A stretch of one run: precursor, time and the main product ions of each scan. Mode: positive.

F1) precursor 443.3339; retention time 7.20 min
# TALL (50-100%)
443.3313
# MEDIUM (10-50%)
264.2628 / 187.0697
# SHORT (0-10%)
149.0161 / 184.0748 / 265.2644 / 261.1492 / 282.9991 / 288.8985 / 345.1417 / 119.0834 / 112.1125 / 381.3120 / 401.2188 / 242.1373 / 337.3662 / 349.7215 / 422.1793 / 164.0461 / 383.1658 / 252.1402 / 317.2727

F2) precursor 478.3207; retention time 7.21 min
# TALL (50-100%)
478.3209
# SHORT (0-10%)
184.0720 / 339.2872 / 321.1653 / 162.9463 / 363.1454 / 258.0410 / 288.1927 / 216.0639 / 215.0773 / 267.0383 / 221.1012 / 339.2140 / 390.2256 / 198.9884 / 267.2722 / 309.3383 / 325.2646 / 327.3401 / 371.1519 / 405.2305 / 419.1825

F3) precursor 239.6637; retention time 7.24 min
# TALL (50-100%)
218.1342 / 204.1194
# MEDIUM (10-50%)
151.0890 / 203.1158 / 174.0958 / 165.1016 / 154.1100 / 196.1040 / 166.0763 / 210.1814 / 133.0888 / 217.1287 / 131.9720 / 147.0714 / 94.0777 / 143.0685 / 169.0793 / 174.0760 / 119.0442 / 138.0743 / 182.0869 / 189.0924

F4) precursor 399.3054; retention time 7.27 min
# TALL (50-100%)
399.3070 / 184.0728
# MEDIUM (10-50%)
119.0866 / 337.2095 / 331.2234 / 264.2667 / 309.1249 / 166.9048 / 286.0234 / 267.1194 / 107.0848 / 297.2302 / 298.2683 / 253.1354 / 196.1077 / 133.0613 / 166.9742 / 256.1330 / 281.2293 / 135.0869 / 198.9673 / 152.1187

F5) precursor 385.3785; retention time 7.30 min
# TALL (50-100%)
324.3242
# MEDIUM (10-50%)
325.3246
# SHORT (0-10%)
109.1022 / 356.2201 / 119.0839 / 99.0428 / 343.2720 / 303.1810 / 184.0690 / 260.0903 / 270.3067 / 240.0201 / 240.1464 / 286.3096 / 223.0744 / 99.1160 / 186.8741 / 345.1862 / 182.9868 / 285.1704 / 326.3291 / 152.1066

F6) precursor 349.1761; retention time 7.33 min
# TALL (50-100%)
184.0726 / 262.2512
# MEDIUM (10-50%)
125.0010 / 263.2512 / 98.9834 / 264.2658 / 185.0722 / 132.0155 / 135.0800 / 166.0560 / 121.1049
# SHORT (0-10%)
107.0850 / 148.0833 / 161.1286 / 122.0923 / 237.0970 / 208.1073 / 165.0916 / 230.1314 / 340.2254 / 347.2759 / 302.0777

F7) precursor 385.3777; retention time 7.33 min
# TALL (50-100%)
324.3248
# MEDIUM (10-50%)
325.3256 / 93.0760 / 152.0428
# SHORT (0-10%)
290.1839 / 137.0951 / 330.1949 / 359.2240 / 105.9464 / 123.1192 / 228.9917 / 241.1516 / 157.0693 / 251.2603 / 121.1049 / 208.0257 / 267.2658 / 326.1221 / 326.3411 / 345.1860 / 229.1241 / 194.9043

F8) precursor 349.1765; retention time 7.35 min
# TALL (50-100%)
184.0733 / 262.2522 / 124.9998
# MEDIUM (10-50%)
98.9898 / 263.2538 / 262.3232 / 130.0927 / 264.2659 / 194.1974 / 110.1136 / 127.0790 / 123.0774 / 151.0762 / 161.1313 / 303.1914 / 256.2574 / 151.1544 / 249.1192
# SHORT (0-10%)
94.0663 / 219.1696 / 230.1438 / 289.1218

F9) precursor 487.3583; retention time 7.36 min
# TALL (50-100%)
487.3604
# MEDIUM (10-50%)
121.0875 / 176.9964 / 291.2280 / 158.9776
# SHORT (0-10%)
184.0640 / 221.1162 / 129.0993 / 140.1400 / 120.9672 / 259.0143 / 440.2553 / 120.0812 / 466.5248 / 157.0719 / 123.0928 / 126.0592 / 351.2141 / 433.3172 / 446.2684 / 175.1191 / 218.1848

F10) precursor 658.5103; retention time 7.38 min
# TALL (50-100%)
133.0856
# MEDIUM (10-50%)
177.1110 / 459.2820 / 184.0711 / 221.1403 / 371.2272 / 265.1607 / 264.2700 / 446.8199 / 104.1090
# SHORT (0-10%)
532.4062 / 131.0740 / 239.1505 / 129.1015 / 283.1758 / 331.2616 / 134.0930 / 138.0535 / 183.2128 / 271.0066 / 110.0719 / 162.0713

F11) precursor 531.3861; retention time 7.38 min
# TALL (50-100%)
531.3875
# MEDIUM (10-50%)
184.0716 / 365.7948 / 399.3499 / 204.0852 / 402.3269 / 140.1424 / 137.0696 / 363.0587 / 215.1505 / 130.0859 / 119.0835 / 278.8877 / 135.0824 / 178.1282 / 247.1590 / 291.2285 / 389.3115 / 445.2832 / 190.0534 / 286.3500 / 111.0459

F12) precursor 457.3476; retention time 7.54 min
# TALL (50-100%)
457.3495
# MEDIUM (10-50%)
325.3080 / 184.0736 / 254.1391
# SHORT (0-10%)
337.2142 / 331.0443 / 301.2041 / 357.2418 / 217.0029 / 264.2679 / 174.1522 / 327.2071 / 135.1192 / 148.9409 / 222.0155 / 378.3984 / 136.0682 / 302.0672 / 197.9774 / 268.3002 / 308.1960 / 257.7934

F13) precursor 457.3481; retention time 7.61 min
# TALL (50-100%)
457.3468
# MEDIUM (10-50%)
264.2683 / 325.3167
# SHORT (0-10%)
255.0750 / 144.1046 / 147.0740 / 326.3341 / 301.1422 / 97.0646 / 129.1196 / 338.2447 / 184.0708 / 347.1946 / 155.0108 / 289.7000 / 133.0622 / 329.2061 / 255.7676 / 252.9460 / 181.0210 / 130.0655 / 168.0137

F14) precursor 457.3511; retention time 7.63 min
# TALL (50-100%)
457.3488
# MEDIUM (10-50%)
174.1459 / 325.3074 / 289.7000 / 264.2682 / 213.0503 / 214.9551 / 102.0404 / 309.1129 / 129.0653 / 139.0502 / 198.9673 / 339.2472 / 455.3651 / 158.0374 / 152.0698 / 156.1340 / 97.1037 / 342.3150 / 452.5527 / 116.1066 / 174.9639

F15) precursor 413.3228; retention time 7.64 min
# TALL (50-100%)
413.3224
# MEDIUM (10-50%)
231.0752 / 184.0728 / 319.1878 / 261.1642 / 163.0131 / 195.0765 / 313.2047 / 357.2354 / 264.2681 / 124.9984 / 125.0991 / 254.1548 / 181.1098 / 407.1218 / 180.9595 / 335.1951 / 219.1048 / 270.1400 / 136.9276 / 156.1331 / 265.2710

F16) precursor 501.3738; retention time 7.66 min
# TALL (50-100%)
501.3782
# MEDIUM (10-50%)
184.0714 / 118.0898 / 158.0799 / 269.2193 / 310.2131 / 290.2009 / 140.0670 / 170.1202 / 138.9846 / 163.1460 / 102.0665 / 197.0974 / 377.2007 / 258.2757 / 185.2038 / 393.1686 / 399.3497 / 164.9180 / 317.9921 / 478.3035 / 499.2084

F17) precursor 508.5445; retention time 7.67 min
# TALL (50-100%)
508.5478
# MEDIUM (10-50%)
256.2574 / 367.3665 / 191.1799 / 184.0724 / 368.0260 / 421.3589 / 505.3566 / 504.3472 / 139.1534 / 223.0921 / 286.0203 / 384.3381 / 343.1909 / 242.7781 / 369.3543 / 284.2949 / 104.1110 / 234.0855 / 302.7173 / 391.1767 / 413.1403

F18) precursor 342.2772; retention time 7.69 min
# TALL (50-100%)
184.0725 / 250.2509
# MEDIUM (10-50%)
286.3082 / 124.9984 / 264.2703 / 262.2506 / 116.0529 / 169.0897 / 93.0682 / 302.1431 / 185.0795 / 265.1056 / 269.1767 / 280.2634 / 299.2338 / 102.0564 / 182.1835
# SHORT (0-10%)
271.1797 / 111.1149 / 135.1122 / 133.1026 / 285.0761

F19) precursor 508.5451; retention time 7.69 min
# TALL (50-100%)
508.5426
# MEDIUM (10-50%)
334.3350 / 352.1344 / 250.0705 / 256.2615 / 272.1889 / 355.3685 / 391.2078
# SHORT (0-10%)
255.1096 / 272.2250 / 293.1986 / 306.0221 / 365.1368 / 104.1103 / 239.1429 / 200.1369 / 187.0641 / 184.0693 / 270.1626 / 453.2080 / 213.0066 / 338.3430

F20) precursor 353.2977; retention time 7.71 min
# TALL (50-100%)
184.0729
# MEDIUM (10-50%)
262.2507 / 264.2656 / 185.0755
# SHORT (0-10%)
109.1042 / 104.1089 / 265.2687 / 121.0983 / 194.1944 / 292.2361 / 295.2091 / 313.3403 / 198.1508 / 321.2721 / 351.1726 / 219.1781 / 158.0698 / 282.3038 / 267.2396 / 336.2839 / 148.0857 / 250.1774

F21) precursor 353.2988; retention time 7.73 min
# TALL (50-100%)
184.0725
# MEDIUM (10-50%)
262.2523 / 264.2679
# SHORT (0-10%)
311.1661 / 185.0731 / 155.1444 / 177.1689 / 121.1049 / 314.3512 / 233.0556 / 115.0785 / 125.0012 / 292.2703 / 351.2138 / 144.0759 / 263.2500 / 265.1802 / 166.0636 / 204.1106 / 124.0878 / 109.1021 / 249.0626

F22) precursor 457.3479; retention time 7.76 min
# TALL (50-100%)
457.3483 / 325.3089 / 174.1483
# MEDIUM (10-50%)
156.1375 / 326.3172 / 165.1759 / 184.0693 / 417.0873 / 223.0920 / 151.9668 / 202.1612 / 261.9883 / 370.1989 / 385.0982 / 127.1461 / 116.1157 / 261.1252 / 286.3127 / 162.9454 / 290.1906 / 396.3123 / 114.0878

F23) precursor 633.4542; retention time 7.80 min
# TALL (50-100%)
633.4545
# MEDIUM (10-50%)
581.2402 / 184.0731 / 525.1804 / 151.0957 / 393.0837
# SHORT (0-10%)
337.0262 / 245.0539 / 303.1637 / 401.2350 / 124.1183 / 379.2847 / 274.1046 / 365.1638 / 291.1500 / 405.2748 / 430.8254 / 137.1278 / 239.0387 / 263.2384 / 366.1446 / 329.2004

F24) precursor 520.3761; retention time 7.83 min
# TALL (50-100%)
348.3589 / 349.3639
# MEDIUM (10-50%)
366.3685 / 184.0706 / 367.3795 / 133.0841 / 264.2133 / 198.0586 / 502.3639 / 149.1302 / 418.9629 / 142.0336 / 158.0999 / 385.2428 / 406.3720 / 270.0550 / 313.1295 / 140.1447 / 251.1722 / 442.8240 / 239.1462 / 253.1040

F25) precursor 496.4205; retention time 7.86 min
# TALL (50-100%)
322.3465 / 133.0855
# MEDIUM (10-50%)
195.1226 / 323.3503 / 494.5656 / 340.3548 / 177.1103 / 283.1703 / 199.0500 / 204.1161 / 419.2677 / 410.2237 / 158.0973 / 206.0148 / 239.1525 / 263.1187 / 368.3498 / 140.0692 / 169.0328 / 240.2693 / 240.0290 / 243.1497

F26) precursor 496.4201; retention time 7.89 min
# TALL (50-100%)
133.0857 / 322.3449 / 239.1464
# MEDIUM (10-50%)
323.3501 / 177.1104 / 494.5662 / 283.1772 / 340.3541 / 184.0691 / 171.0835 / 341.3644 / 151.1030 / 382.2597 / 131.0739 / 134.0906 / 134.0676 / 309.3348 / 195.1213 / 476.3620 / 163.1485 / 214.0902 / 238.9863

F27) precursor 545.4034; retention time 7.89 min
# TALL (50-100%)
545.4034
# MEDIUM (10-50%)
119.0841 / 133.0636 / 184.0747 / 201.1648 / 287.3228 / 286.3121 / 157.1241 / 263.1240 / 460.2648 / 162.0788 / 224.2307 / 412.7887 / 183.1158 / 105.0746 / 124.0806 / 473.1654 / 120.0877 / 258.2834 / 161.0378 / 175.1163 / 286.2489

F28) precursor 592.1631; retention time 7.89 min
# TALL (50-100%)
495.0742
# MEDIUM (10-50%)
497.0767 / 286.3023 / 590.4320 / 335.2496 / 264.2657 / 496.0800 / 589.4296 / 163.0140 / 325.2826 / 279.0435 / 513.0814 / 517.1371 / 526.0947 / 186.0705 / 201.1056 / 319.2090 / 479.1080 / 104.1082 / 168.0703 / 319.2907
# SHORT (0-10%)
281.2028

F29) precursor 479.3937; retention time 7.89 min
# TALL (50-100%)
254.2812 / 133.0849 / 226.2552 / 339.2873 / 258.2810 / 249.1630 / 151.0712 / 221.1367 / 283.1740 / 308.3217 / 191.0782 / 348.1841 / 266.2885 / 121.1027 / 138.0581 / 154.9417 / 232.9706 / 464.5172 / 277.2102 / 361.1972
# MEDIUM (10-50%)
174.1522 / 426.8321

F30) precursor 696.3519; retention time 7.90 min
# TALL (50-100%)
337.2724 / 184.0708
# MEDIUM (10-50%)
659.2908 / 581.2377 / 364.2633 / 559.5229 / 185.0784 / 637.3099 / 279.2617 / 184.1044 / 121.1012 / 600.5001 / 109.1042 / 348.1804 / 378.2708 / 677.2894 / 330.2852 / 516.4716 / 164.0079 / 274.0898 / 366.1406 / 192.9361

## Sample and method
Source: Homo sapiens
Instrument: maXis
Sample: treatment: uncultured sputum; clinical group: cystic fibrosis; material: cystic fibrosis sputum
Data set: WinCF pH Experiment Dec 2015
